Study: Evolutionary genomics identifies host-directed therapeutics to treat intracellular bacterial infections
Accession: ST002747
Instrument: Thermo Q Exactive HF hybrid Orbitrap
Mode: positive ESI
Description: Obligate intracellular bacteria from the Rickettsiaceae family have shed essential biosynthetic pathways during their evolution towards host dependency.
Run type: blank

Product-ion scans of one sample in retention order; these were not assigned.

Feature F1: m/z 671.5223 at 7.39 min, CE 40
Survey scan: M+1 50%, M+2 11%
671.5244/100%
615.4585/9%
585.4498/8%
569.4577/44%
567.4388/13%
513.3933/20%
451.3762/11%
301.8151/10%
301.7754/14%
256.9713/5%
244.1448/8%
118.8421/6%

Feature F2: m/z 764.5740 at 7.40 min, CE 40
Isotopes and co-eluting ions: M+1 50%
102.1283/100%
60.0817/8%

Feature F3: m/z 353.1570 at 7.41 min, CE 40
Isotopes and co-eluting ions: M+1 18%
353.1575/100%
311.1190/4%
301.7847/12%
154.1234/4%
80.9486/3%

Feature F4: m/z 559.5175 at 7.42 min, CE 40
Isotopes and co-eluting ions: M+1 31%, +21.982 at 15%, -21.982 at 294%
559.5173/100%
337.9436/8%
301.7799/28%
255.8232/10%
225.0925/10%
223.0324/9%
164.0750/9%
110.1297/8%
99.1013/8%

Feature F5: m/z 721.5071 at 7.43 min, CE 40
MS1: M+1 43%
301.7878/5%
59.0613/100%

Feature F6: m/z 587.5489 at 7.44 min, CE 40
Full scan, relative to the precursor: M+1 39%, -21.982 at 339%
587.5475/100%
301.8049/15%
241.1009/9%
200.0581/10%
140.9927/10%

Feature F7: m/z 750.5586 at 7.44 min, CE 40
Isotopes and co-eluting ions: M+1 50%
88.1129/100%

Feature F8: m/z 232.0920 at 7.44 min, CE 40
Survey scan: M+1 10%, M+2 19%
232.0925/100%
77.3023/6%
63.5377/6%
53.9296/6%

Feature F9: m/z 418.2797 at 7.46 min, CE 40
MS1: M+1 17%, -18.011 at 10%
360.5541/15%
322.4314/14%
294.0800/16%
146.6126/12%
88.1128/100%
68.8277/12%
64.2675/11%

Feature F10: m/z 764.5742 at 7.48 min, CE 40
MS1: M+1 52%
102.1283/100%
60.0816/8%

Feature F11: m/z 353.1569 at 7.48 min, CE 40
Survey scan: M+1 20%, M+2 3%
353.1573/100%
334.0943/3%
301.7901/4%
246.0874/3%
192.0608/3%
81.9315/3%
80.9484/3%

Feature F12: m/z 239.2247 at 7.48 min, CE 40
2056.5417/80%
715.5046/84%
301.7870/100%

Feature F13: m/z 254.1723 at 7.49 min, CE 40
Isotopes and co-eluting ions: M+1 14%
254.1732/27%
194.1152/100%
144.8761/11%
65.9580/10%

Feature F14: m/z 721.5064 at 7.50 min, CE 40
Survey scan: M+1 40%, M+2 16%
301.8072/3%
59.0613/100%

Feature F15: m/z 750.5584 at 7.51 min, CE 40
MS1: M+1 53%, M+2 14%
88.1128/100%

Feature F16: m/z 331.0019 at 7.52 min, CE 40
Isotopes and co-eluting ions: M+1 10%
301.7753/8%
233.2633/3%
229.8609/4%
176.9900/7%
158.1287/3%
118.0367/3%
113.0604/17%
98.9849/100%
95.0599/4%
69.0347/4%

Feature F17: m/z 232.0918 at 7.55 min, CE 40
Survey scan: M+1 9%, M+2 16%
232.0922/100%
118.7867/7%
78.0970/6%
77.6368/6%
64.5931/7%
58.2265/6%

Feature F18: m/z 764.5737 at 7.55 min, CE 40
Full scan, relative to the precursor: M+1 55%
102.1283/100%
60.0817/9%

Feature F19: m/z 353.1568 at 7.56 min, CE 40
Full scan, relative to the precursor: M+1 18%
353.1571/100%
301.7886/12%
154.1225/4%
80.9483/4%
67.9311/3%

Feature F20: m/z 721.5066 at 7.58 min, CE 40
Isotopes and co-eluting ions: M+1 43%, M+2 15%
301.7924/6%
59.0613/100%

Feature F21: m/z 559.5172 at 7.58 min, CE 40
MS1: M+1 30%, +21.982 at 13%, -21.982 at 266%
559.5198/100%
316.2176/9%
160.8638/9%
126.9094/9%
82.0976/10%
65.9398/8%

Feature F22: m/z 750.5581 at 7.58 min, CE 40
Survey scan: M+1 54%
88.1129/100%

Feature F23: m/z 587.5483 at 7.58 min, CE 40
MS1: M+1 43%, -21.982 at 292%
587.5504/100%
301.8073/27%
63.3613/12%
60.5925/8%
59.8148/8%

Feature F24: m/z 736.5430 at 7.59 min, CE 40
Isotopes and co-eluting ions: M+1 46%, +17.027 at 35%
422.2362/3%
381.8321/3%
301.8003/8%
209.1539/3%
88.1133/4%
74.0973/100%
57.0707/5%

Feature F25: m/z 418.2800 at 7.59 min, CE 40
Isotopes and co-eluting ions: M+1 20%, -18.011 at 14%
301.7984/27%
292.7272/13%
209.1434/11%
88.1129/100%

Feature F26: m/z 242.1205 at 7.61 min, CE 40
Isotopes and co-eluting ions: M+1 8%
242.1209/100%
182.0638/10%
106.0657/77%
103.1312/8%
58.9307/6%

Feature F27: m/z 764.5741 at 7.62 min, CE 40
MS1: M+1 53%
102.1283/100%
60.0817/9%

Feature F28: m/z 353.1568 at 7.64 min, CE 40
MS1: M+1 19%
353.1574/100%
301.7891/4%
177.8457/3%
80.9488/4%
55.9991/3%

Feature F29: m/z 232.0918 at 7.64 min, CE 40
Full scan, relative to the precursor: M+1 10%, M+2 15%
232.0927/100%
214.3327/7%
145.3539/7%
115.0458/7%
97.8137/7%
82.3967/7%
81.8963/7%
81.3741/8%

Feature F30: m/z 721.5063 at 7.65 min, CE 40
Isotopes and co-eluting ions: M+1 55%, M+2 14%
59.0613/100%

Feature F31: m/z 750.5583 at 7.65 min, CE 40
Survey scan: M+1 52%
88.1128/100%

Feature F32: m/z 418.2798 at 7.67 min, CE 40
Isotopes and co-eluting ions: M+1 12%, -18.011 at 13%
391.9554/14%
301.7891/41%
231.9656/11%
170.0326/12%
88.1129/100%
68.9660/11%

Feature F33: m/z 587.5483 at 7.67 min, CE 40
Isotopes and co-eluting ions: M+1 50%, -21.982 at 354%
587.5479/100%
325.9192/16%
301.7801/18%
216.1138/13%
195.1479/12%
99.8797/12%
69.0389/14%

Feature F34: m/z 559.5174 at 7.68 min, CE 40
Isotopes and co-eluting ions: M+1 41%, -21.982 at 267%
559.5173/100%
301.7985/12%
100.8081/9%
88.2012/9%
62.8424/9%
62.3412/9%

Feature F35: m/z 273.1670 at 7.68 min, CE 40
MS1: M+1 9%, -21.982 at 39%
273.1674/100%
225.5301/7%
166.7303/7%
163.7477/8%
122.7413/6%
117.6723/7%
102.1288/9%
99.4407/7%
70.6748/7%
65.5692/7%
64.6748/8%

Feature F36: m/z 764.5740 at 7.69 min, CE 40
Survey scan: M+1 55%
102.1283/100%
60.0816/9%

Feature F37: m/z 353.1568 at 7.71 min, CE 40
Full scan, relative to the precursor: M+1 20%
353.1572/100%
301.8162/6%
301.7772/6%
232.1813/3%
222.2052/3%
180.2162/3%
171.1497/5%
164.9086/3%
154.1232/5%
79.9894/3%

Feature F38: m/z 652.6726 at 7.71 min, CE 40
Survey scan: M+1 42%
310.3091/5%
301.8124/4%
252.8930/4%
88.1128/100%
59.0613/4%

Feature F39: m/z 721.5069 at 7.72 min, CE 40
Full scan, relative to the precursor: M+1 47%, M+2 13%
301.7963/2%
59.0613/100%

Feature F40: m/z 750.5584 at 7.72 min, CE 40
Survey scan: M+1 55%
88.1128/100%

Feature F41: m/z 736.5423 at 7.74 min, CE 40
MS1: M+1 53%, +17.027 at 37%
506.6718/3%
495.2672/3%
301.7876/9%
80.0194/3%
74.0973/100%
57.0707/3%

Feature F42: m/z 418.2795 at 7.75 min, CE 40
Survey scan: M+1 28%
302.0607/11%
301.7893/18%
88.1128/100%
68.3111/8%

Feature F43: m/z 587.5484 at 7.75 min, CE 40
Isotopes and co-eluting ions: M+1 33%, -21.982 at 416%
587.5537/100%
517.7333/13%
165.8697/12%
142.1761/13%

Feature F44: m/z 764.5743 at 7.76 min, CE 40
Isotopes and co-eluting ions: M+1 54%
102.1284/100%
60.0817/9%

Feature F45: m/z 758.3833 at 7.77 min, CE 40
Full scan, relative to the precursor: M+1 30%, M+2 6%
758.3810/100%
527.1213/29%
383.3510/26%
329.0957/28%
301.8020/36%
299.0634/40%
91.0580/38%

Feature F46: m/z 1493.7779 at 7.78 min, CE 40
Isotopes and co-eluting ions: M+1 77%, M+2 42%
759.3879/3%
758.3841/100%
301.8143/3%
301.7744/3%

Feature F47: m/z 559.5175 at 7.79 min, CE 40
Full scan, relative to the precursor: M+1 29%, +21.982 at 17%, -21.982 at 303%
559.5164/100%
294.0259/14%
126.6908/12%
97.0465/10%
76.5275/10%
62.3362/12%
55.1102/10%

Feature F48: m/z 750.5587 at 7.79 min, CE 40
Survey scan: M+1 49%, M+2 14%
88.1128/100%

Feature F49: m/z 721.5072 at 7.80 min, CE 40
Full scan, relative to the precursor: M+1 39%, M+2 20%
552.1260/4%
97.3539/3%
96.8858/3%
59.0613/100%
58.7154/3%

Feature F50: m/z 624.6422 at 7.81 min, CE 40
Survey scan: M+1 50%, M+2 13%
311.2954/4%
301.7931/14%
88.1129/100%
59.0616/8%

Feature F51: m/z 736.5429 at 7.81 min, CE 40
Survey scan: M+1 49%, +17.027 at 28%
301.7930/6%
74.0973/100%
57.0708/3%
55.0724/3%

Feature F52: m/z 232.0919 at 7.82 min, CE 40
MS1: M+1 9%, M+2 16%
232.0927/100%
216.2578/6%
180.8949/7%
153.9998/6%
107.1267/7%
67.0055/7%

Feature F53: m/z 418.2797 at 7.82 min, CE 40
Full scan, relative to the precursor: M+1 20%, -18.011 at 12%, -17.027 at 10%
332.4327/11%
218.9660/10%
214.9736/9%
90.5697/9%
88.1129/100%

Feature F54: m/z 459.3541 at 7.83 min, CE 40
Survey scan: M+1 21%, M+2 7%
301.7782/14%
249.6505/5%
215.2968/6%
99.0008/5%
71.4663/4%
59.0613/100%
58.7807/4%
55.3405/5%

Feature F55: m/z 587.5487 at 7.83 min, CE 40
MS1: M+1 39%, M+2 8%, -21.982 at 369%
587.5514/100%
401.0889/17%
301.7997/23%
139.0722/14%
74.1079/16%

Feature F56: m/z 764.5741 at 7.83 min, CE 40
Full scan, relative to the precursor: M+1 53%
102.1283/100%
60.0817/8%

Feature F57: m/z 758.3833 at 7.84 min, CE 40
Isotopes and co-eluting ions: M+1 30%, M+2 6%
758.3826/100%
518.1121/37%
416.1279/30%
415.0310/34%
339.3322/34%
301.8064/42%
301.7728/39%
299.0617/82%
91.0582/49%
74.0828/27%
66.0572/32%

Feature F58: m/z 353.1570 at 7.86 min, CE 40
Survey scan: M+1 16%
353.1572/100%
301.7874/14%
262.2101/5%
154.1228/7%
124.9305/5%
107.9674/5%
80.9485/8%
73.0050/4%
60.0068/4%
50.9374/5%

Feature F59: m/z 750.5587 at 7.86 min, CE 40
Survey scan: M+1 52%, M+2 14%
88.1128/100%

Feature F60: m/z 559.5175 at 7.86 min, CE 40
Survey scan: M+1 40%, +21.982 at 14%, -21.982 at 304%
559.5184/100%
301.7881/22%
159.6589/10%
137.9767/10%
102.7061/10%
89.8378/9%
85.2079/12%
65.6155/11%
